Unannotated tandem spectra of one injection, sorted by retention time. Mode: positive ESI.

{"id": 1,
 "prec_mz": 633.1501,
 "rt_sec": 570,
 "mz_array": [151.042,223.066,224.064,225.058,227.042,267.001,268.997,281.049,283.047,285.008,286.015,287.007,288.006,299.067,300.063,301.058,355.070,356.071,357.068,358.072,359.029,359.063,361.025,362.033,372.106,373.099,431.088,633.150],
 "intensity_array": [1,6,5,4,2,2,2,2,2,3,3,3,1,5,4,5,8,7,19,4,3,2,3,1,2,3,2,100]}

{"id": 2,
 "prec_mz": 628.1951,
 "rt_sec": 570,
 "mz_array": [73.047,91.057,149.044,167.055,207.033,223.065,224.065,225.044,266.999,281.052,285.010,286.011,297.082,299.062,300.063,301.061,303.024,341.019,355.070,356.071,357.069,359.028,360.032,361.027,371.101,372.101,373.090,429.088],
 "intensity_array": [7,5,5,9,7,58,12,22,11,16,34,8,6,40,8,6,6,7,100,33,18,21,7,6,18,8,9,12]}

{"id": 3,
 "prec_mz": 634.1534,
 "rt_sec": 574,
 "mz_array": [214.991,224.066,225.052,286.007,287.005,299.061,335.216,356.068,357.069,358.066,634.153],
 "intensity_array": [4,7,8,5,5,5,4,7,12,7,100]}

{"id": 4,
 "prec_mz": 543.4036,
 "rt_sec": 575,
 "mz_array": [184.889,261.144,543.402],
 "intensity_array": [6,20,100]}

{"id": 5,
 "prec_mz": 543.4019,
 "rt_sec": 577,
 "mz_array": [184.894,265.174,540.450,541.382,543.402],
 "intensity_array": [2,4,2,2,100]}

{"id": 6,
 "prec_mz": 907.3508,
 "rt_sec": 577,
 "mz_array": [119.086,739.381,886.358,887.366,888.397,907.349],
 "intensity_array": [2,1,1,1,1,100]}

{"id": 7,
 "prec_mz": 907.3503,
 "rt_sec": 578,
 "mz_array": [907.351],
 "intensity_array": [100]}

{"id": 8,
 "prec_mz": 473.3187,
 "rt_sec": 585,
 "mz_array": [137.009,153.003,162.905,174.005,184.890,249.066,305.132,306.133,361.194,362.195,363.202,417.258,473.317],
 "intensity_array": [5,10,4,4,5,29,59,6,100,19,4,6,5]}

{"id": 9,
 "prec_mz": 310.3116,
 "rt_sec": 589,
 "mz_array": [100.074,111.080,114.091,125.096,135.116,218.869,236.879,268.306],
 "intensity_array": [51,58,53,47,100,43,48,40]}

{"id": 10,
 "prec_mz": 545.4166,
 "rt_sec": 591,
 "mz_array": [81.069,109.102,132.101,184.891,263.162,265.180,266.183,545.422],
 "intensity_array": [5,7,5,11,6,51,5,100]}

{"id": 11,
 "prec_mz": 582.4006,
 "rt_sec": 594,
 "mz_array": [184.890,476.017,558.021,561.493,579.672,582.402],
 "intensity_array": [3,3,6,3,3,100]}

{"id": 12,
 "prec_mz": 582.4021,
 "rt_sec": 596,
 "mz_array": [125.096,135.118,184.888,209.082,323.162,455.991,475.988,558.020,582.405],
 "intensity_array": [2,2,3,2,2,2,3,10,100]}

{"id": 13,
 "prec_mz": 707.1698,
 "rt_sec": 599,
 "mz_array": [167.056,223.066,224.065,225.061,269.004,281.054,285.012,286.016,287.012,299.066,300.064,301.061,341.024,343.019,355.073,356.071,357.070,358.070,359.032,360.029,361.026,372.099,373.097,374.101,430.092,431.088,447.120,707.170],
 "intensity_array": [2,9,3,4,2,3,3,2,2,7,6,5,2,2,11,9,15,3,4,3,7,4,3,2,3,6,2,100]}

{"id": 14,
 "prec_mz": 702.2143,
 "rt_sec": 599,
 "mz_array": [149.045,167.056,207.033,223.064,224.066,225.045,267.002,281.053,285.011,286.010,297.084,299.064,300.062,301.062,341.020,355.071,356.070,357.067,359.030,360.031,361.027,371.101,372.104,373.095,429.089,430.091,431.090,445.120],
 "intensity_array": [7,11,6,49,10,12,8,17,28,6,13,41,10,6,13,100,36,18,44,15,6,31,8,9,26,10,6,7]}

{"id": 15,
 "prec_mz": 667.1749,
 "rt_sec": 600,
 "mz_array": [73.047,147.067,148.065,149.043,167.055,184.890,207.030,221.085,225.042,226.041,239.096,267.003,281.052,284.814,285.011,299.061,341.019,342.019,343.007,355.068,356.069,357.075,359.031,360.032,361.034,429.087,430.090,431.088],
 "intensity_array": [16,8,7,18,25,9,12,17,36,6,21,14,10,12,13,25,39,18,13,21,6,8,100,21,16,21,11,8]}

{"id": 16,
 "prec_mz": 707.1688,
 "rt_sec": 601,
 "mz_array": [223.064,224.065,225.059,266.998,268.002,281.051,285.011,286.010,287.008,299.064,300.070,301.059,302.059,343.021,355.073,356.072,357.069,358.068,359.027,359.064,360.029,361.029,362.034,371.101,373.100,430.087,431.089,707.169],
 "intensity_array": [10,3,4,2,2,2,4,2,4,9,3,5,2,2,9,7,16,4,4,2,4,6,3,2,3,3,3,100]}

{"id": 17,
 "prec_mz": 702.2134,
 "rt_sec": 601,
 "mz_array": [73.047,149.045,167.056,223.065,224.067,225.045,267.000,281.053,285.012,286.009,297.084,299.062,300.064,301.064,341.017,355.071,356.070,357.066,359.029,360.032,361.026,371.104,372.105,373.091,429.088,430.092,431.089,445.122],
 "intensity_array": [6,6,13,39,9,16,7,21,26,7,12,51,12,9,15,100,27,20,48,11,11,26,9,8,22,8,6,8]}

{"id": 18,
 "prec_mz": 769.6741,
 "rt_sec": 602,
 "mz_array": [162.907,164.986,179.001,180.005,180.982,194.995,196.983,197.013,198.009,198.992,199.993,213.008,214.010,214.987,229.002,230.001,231.019,232.995,247.013,263.100,267.094,282.108,297.103,435.279,436.283,449.304,767.364,769.674],
 "intensity_array": [4,6,26,4,14,20,6,36,8,10,4,18,8,13,26,8,3,4,8,4,6,4,4,16,4,8,4,100]}

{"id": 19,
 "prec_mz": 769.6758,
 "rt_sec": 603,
 "mz_array": [164.987,179.002,194.996,197.011,198.010,198.992,199.007,199.992,210.991,213.007,214.992,229.004,230.004,230.992,231.015,247.013,248.012,249.016,250.080,263.095,267.093,281.105,282.104,283.090,435.280,599.467,709.168,769.676],
 "intensity_array": [4,13,20,22,5,8,8,5,6,18,7,18,5,3,4,7,4,3,3,4,9,10,4,4,10,4,3,100]}

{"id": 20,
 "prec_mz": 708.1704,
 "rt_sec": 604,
 "mz_array": [123.041,184.892,190.902,284.815,342.778,346.791,355.077,356.072,357.065,358.070,361.028,708.170],
 "intensity_array": [10,8,9,12,10,9,8,11,11,12,8,100]}

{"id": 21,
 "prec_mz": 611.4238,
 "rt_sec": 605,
 "mz_array": [121.100,184.890,204.062,284.816,285.016,295.146,611.423],
 "intensity_array": [3,4,3,4,3,3,100]}

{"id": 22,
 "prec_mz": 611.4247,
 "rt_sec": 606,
 "mz_array": [107.970,354.977,355.063,611.426],
 "intensity_array": [2,2,3,100]}

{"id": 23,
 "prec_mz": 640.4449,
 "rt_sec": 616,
 "mz_array": [64.979,80.948,123.084,284.815,640.444],
 "intensity_array": [4,4,3,5,100]}

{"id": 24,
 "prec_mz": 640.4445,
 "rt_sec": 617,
 "mz_array": [138.905,184.892,237.084,355.069,429.290,621.155,640.444],
 "intensity_array": [2,2,3,3,2,2,100]}

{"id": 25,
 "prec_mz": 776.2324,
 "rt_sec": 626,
 "mz_array": [73.046,149.048,167.055,223.065,224.067,225.044,281.052,282.052,285.011,297.082,299.063,300.065,341.017,355.071,356.070,357.067,359.030,360.029,361.027,371.100,372.103,373.091,429.091,430.086,431.092,445.120,503.111,772.682],
 "intensity_array": [6,11,7,35,6,9,21,7,14,16,41,11,12,100,30,21,39,13,8,28,18,12,27,10,8,11,5,5]}

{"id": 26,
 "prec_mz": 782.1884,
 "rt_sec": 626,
 "mz_array": [149.044,223.064,224.066,225.041,283.050,285.014,287.014,299.064,300.064,301.062,302.056,343.015,355.069,356.073,357.068,358.068,359.027,359.066,360.054,361.031,372.101,373.098,374.098,417.036,429.090,431.085,432.087,782.190],
 "intensity_array": [3,5,3,2,2,2,4,7,3,5,2,4,6,10,15,6,3,4,3,4,6,4,3,2,2,3,3,100]}

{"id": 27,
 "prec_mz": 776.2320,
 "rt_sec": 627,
 "mz_array": [149.046,167.057,223.065,224.065,225.047,267.000,281.052,285.011,297.085,299.063,300.064,301.060,341.018,355.071,356.072,357.070,358.070,359.030,360.028,361.028,371.101,372.106,373.093,429.088,430.091,431.088,445.120,446.121],
 "intensity_array": [7,8,33,8,8,7,14,18,9,47,14,8,9,100,33,18,5,35,13,8,38,12,8,22,10,6,11,5]}

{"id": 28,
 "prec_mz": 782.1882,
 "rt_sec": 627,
 "mz_array": [167.056,223.064,224.062,225.063,227.043,281.056,282.059,283.049,285.016,286.007,299.060,300.066,301.064,343.018,355.071,356.072,357.068,358.072,359.030,359.068,361.028,362.025,363.023,371.100,373.093,374.099,432.092,782.188],
 "intensity_array": [3,4,2,2,3,3,2,2,2,2,4,4,4,2,11,9,16,7,4,5,6,3,3,4,2,4,3,100]}

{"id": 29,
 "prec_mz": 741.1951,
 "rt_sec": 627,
 "mz_array": [73.046,147.066,149.045,167.055,169.052,221.083,222.085,225.043,239.096,240.094,266.996,281.050,282.053,285.013,299.063,300.062,301.060,302.061,341.018,344.978,355.071,356.078,359.030,360.030,361.025,415.038,416.043,429.096],
 "intensity_array": [10,20,47,26,7,19,7,20,29,6,6,34,15,8,100,36,19,7,10,14,23,9,57,19,6,37,15,9]}

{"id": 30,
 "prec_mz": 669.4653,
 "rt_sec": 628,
 "mz_array": [115.113,137.058,184.890,284.815,622.024,667.395,669.466],
 "intensity_array": [2,2,2,3,3,2,100]}

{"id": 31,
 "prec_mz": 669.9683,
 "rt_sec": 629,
 "mz_array": [81.030,173.155,284.809,669.969],
 "intensity_array": [3,3,3,100]}

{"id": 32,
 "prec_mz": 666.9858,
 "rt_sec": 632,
 "mz_array": [173.154,284.820,357.148,495.271,496.268],
 "intensity_array": [94,86,75,100,88]}

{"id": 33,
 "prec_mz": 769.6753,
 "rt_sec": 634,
 "mz_array": [164.989,179.002,180.978,181.982,194.999,196.980,197.013,197.974,198.011,198.991,201.006,210.992,211.990,213.009,214.988,229.001,230.002,247.015,249.078,267.089,281.109,283.090,435.286,449.295,450.304,451.286,517.383,769.671],
 "intensity_array": [6,11,3,2,13,3,17,3,3,7,3,9,3,16,7,20,3,4,3,6,8,3,6,7,3,3,2,100]}

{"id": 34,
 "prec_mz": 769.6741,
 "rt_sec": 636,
 "mz_array": [164.986,179.003,180.984,194.997,195.999,196.979,197.014,198.993,210.992,213.008,214.987,216.998,229.000,231.002,232.996,247.008,249.080,267.091,281.103,283.085,329.160,417.269,435.274,449.300,451.281,517.401,518.397,769.673],
 "intensity_array": [5,26,7,16,3,6,16,4,10,17,7,3,24,6,6,7,6,7,10,5,3,3,11,3,3,3,4,100]}

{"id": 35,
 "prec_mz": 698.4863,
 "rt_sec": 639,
 "mz_array": [190.901,191.028,223.062,355.064,695.545,696.599,698.487],
 "intensity_array": [5,3,3,5,4,3,100]}

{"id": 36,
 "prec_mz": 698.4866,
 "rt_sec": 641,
 "mz_array": [115.076,153.087,173.153,190.904,253.112,355.072,698.486],
 "intensity_array": [2,2,3,2,2,4,100]}

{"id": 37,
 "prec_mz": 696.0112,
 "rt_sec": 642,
 "mz_array": [173.156,190.902,693.615],
 "intensity_array": [63,100,51]}

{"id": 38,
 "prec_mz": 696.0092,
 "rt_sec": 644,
 "mz_array": [80.948,115.113,173.156,190.903,195.103,204.061,525.269,693.133,693.603],
 "intensity_array": [39,44,100,93,34,42,38,44,37]}

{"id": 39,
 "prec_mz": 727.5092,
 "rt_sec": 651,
 "mz_array": [173.152,221.081,231.198,295.159,685.432,727.506],
 "intensity_array": [4,3,5,3,9,100]}

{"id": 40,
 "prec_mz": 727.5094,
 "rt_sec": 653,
 "mz_array": [115.112,173.154,174.162,305.215,685.438,686.439,727.507],
 "intensity_array": [5,7,3,3,6,6,100]}

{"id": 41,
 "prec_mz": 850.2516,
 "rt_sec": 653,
 "mz_array": [149.045,167.057,223.064,224.065,225.044,239.095,267.002,281.052,285.011,297.083,299.063,300.062,341.019,355.071,356.072,357.069,358.069,359.030,360.031,361.027,371.102,372.103,373.096,429.090,430.090,431.089,445.119,446.120],
 "intensity_array": [6,6,24,4,8,5,5,11,17,7,33,7,10,100,33,17,5,32,9,5,36,12,9,24,7,6,11,5]}

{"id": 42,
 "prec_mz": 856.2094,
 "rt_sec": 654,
 "mz_array": [167.056,223.063,224.065,225.046,282.054,285.010,286.013,287.010,299.062,300.064,301.060,343.018,355.071,356.072,357.068,358.069,359.028,360.031,361.028,362.028,371.104,372.106,373.102,374.096,430.088,431.089,447.116,856.208],
 "intensity_array": [16,21,22,15,15,27,16,20,32,22,26,17,88,82,100,61,28,34,34,24,25,36,24,20,25,30,21,83]}

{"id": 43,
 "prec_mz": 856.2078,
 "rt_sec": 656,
 "mz_array": [73.047,223.064,224.068,281.052,285.013,287.010,298.087,299.065,300.064,301.059,343.007,355.070,356.071,357.067,358.070,359.031,359.067,360.029,361.027,363.024,371.101,372.101,373.104,429.092,430.092,431.085,447.112,856.205],
 "intensity_array": [12,38,17,17,24,13,13,41,12,16,16,95,82,100,46,29,26,22,18,12,25,30,33,11,14,25,18,58]}

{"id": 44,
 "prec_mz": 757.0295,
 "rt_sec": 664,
 "mz_array": [173.155,251.123,263.089,299.063,757.029],
 "intensity_array": [7,7,6,10,100]}

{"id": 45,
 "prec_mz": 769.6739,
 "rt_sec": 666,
 "mz_array": [179.002,180.982,188.923,193.080,195.000,196.979,197.013,198.988,200.989,210.990,213.008,214.987,216.998,221.113,229.003,233.001,247.013,249.083,253.102,267.092,281.106,297.101,435.278,449.294,450.295,769.675],
 "intensity_array": [13,11,5,5,8,5,12,6,5,18,20,11,6,5,18,6,9,5,6,4,6,7,5,11,5,100]}

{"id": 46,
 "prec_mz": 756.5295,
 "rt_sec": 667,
 "mz_array": [115.110,173.153,185.138,197.076,204.062,232.198,429.287,734.508,756.531],
 "intensity_array": [5,9,3,3,3,3,3,3,100]}

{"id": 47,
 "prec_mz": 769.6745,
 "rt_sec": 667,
 "mz_array": [164.984,179.000,194.998,195.998,197.015,198.993,210.991,213.010,214.009,214.985,229.001,230.991,247.012,248.011,267.087,281.106,435.274,436.283,449.301,769.672],
 "intensity_array": [6,24,17,8,16,9,6,18,10,8,30,9,11,5,9,7,8,6,6,100]}

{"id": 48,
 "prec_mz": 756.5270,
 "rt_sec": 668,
 "mz_array": [111.082,115.111,173.155,253.143,355.071,389.192,756.530],
 "intensity_array": [3,7,8,3,7,3,100]}

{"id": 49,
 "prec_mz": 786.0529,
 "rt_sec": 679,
 "mz_array": [137.058,173.155,297.140,355.072,367.167,783.171,786.053],
 "intensity_array": [3,5,4,4,3,4,100]}

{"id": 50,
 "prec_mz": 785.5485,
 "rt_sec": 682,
 "mz_array": [124.086,783.177,783.655,785.550],
 "intensity_array": [6,6,6,100]}

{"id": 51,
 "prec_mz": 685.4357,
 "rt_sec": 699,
 "mz_array": [161.860,685.435],
 "intensity_array": [1,100]}

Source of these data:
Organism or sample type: Homo sapiens
MS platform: maXis
This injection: clinical group: depression; method: C18 reverse phase, positive ESI, Bruker maXis Impact HD; extract: ethanol-water (9:1); material: blood plasma
Data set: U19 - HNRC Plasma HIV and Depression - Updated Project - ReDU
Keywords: HNRC, Plasma, HIV, Depression
Repository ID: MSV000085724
